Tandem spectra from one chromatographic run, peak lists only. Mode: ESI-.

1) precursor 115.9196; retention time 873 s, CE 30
peak 75.0308 / 139, peak 95.9994 / 144, peak 115.9197 / 999

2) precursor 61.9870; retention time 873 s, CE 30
peak 61.9870 / 999

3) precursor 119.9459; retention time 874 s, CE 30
peak 61.9871 / 999

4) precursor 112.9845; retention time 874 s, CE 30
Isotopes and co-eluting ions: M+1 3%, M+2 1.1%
peak 50.9194 / 244, peak 51.5243 / 225, peak 68.9945 / 999
peak 71.3557 / 226, peak 85.0286 / 272

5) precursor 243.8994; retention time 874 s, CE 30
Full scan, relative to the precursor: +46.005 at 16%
peak 61.9870 / 999, peak 197.9062 / 462, peak 243.8996 / 489

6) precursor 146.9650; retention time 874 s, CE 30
peak 61.9870 / 999

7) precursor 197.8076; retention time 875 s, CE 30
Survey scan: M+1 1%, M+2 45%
peak 61.9871 / 88, peak 160.8413 / 357, peak 162.8384 / 942
peak 197.8076 / 999

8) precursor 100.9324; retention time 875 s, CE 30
peak 59.0125 / 25, peak 73.0283 / 83, peak 94.8822 / 10
peak 100.9324 / 999

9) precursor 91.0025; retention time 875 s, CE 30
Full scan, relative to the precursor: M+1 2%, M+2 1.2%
peak 64.5215 / 964, peak 71.8442 / 999

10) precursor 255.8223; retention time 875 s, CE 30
peak 219.8452 / 999, peak 255.8222 / 50

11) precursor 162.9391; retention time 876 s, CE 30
peak 61.9871 / 999, peak 116.9199 / 40

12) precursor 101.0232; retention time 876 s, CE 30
peak 59.0125 / 637, peak 73.0281 / 999, peak 74.0702 / 143
peak 79.8965 / 147, peak 101.0231 / 258

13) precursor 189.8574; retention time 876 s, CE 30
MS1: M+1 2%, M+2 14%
peak 61.9870 / 252, peak 143.8644 / 999, peak 161.8750 / 403
peak 189.8576 / 140

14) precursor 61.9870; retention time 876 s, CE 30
peak 61.9870 / 999

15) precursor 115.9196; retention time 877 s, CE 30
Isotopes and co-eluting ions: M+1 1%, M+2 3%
peak 54.3197 / 135, peak 55.4535 / 125, peak 79.5495 / 152
peak 103.7892 / 150, peak 115.9198 / 999

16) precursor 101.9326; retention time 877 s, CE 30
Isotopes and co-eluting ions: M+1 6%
peak 61.9871 / 104, peak 75.0311 / 114, peak 101.9330 / 999

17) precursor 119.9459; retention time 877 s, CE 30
peak 61.9871 / 999

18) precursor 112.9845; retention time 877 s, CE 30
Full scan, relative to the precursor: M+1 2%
peak 68.9945 / 999, peak 70.2658 / 510, peak 85.0283 / 763

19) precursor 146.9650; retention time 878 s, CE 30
peak 61.9870 / 999

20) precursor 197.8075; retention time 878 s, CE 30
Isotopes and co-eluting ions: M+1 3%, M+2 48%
peak 61.9869 / 71, peak 160.8414 / 373, peak 162.8384 / 978
peak 197.8077 / 999

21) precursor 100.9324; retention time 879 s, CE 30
peak 59.0126 / 26, peak 73.0282 / 69, peak 100.9325 / 999

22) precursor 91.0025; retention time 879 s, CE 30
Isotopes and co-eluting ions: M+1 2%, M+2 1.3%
peak 68.0350 / 999, peak 72.6245 / 943

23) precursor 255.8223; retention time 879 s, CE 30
peak 219.8454 / 999, peak 255.8229 / 49

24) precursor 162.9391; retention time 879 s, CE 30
peak 61.9871 / 999

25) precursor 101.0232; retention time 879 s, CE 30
peak 59.0125 / 703, peak 68.9091 / 140, peak 73.0282 / 999
peak 101.0233 / 279

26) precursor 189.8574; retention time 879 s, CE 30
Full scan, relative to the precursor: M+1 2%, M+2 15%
peak 61.9871 / 235, peak 143.8643 / 999, peak 161.8749 / 470
peak 189.8579 / 161

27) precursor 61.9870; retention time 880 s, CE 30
peak 61.9870 / 999

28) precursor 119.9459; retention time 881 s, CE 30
peak 61.9871 / 999

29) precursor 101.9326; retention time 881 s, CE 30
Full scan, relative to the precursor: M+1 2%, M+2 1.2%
peak 70.6095 / 129, peak 86.2455 / 119, peak 90.1470 / 123
peak 101.9328 / 999

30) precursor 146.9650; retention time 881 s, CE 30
peak 61.9871 / 999

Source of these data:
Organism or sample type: Arabidopsis thaliana
Mass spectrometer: Thermo Q Exactive HF hybrid Orbitrap
Run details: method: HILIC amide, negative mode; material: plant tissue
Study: Arabidopsis Nit1 knockout metabolomics
Accession: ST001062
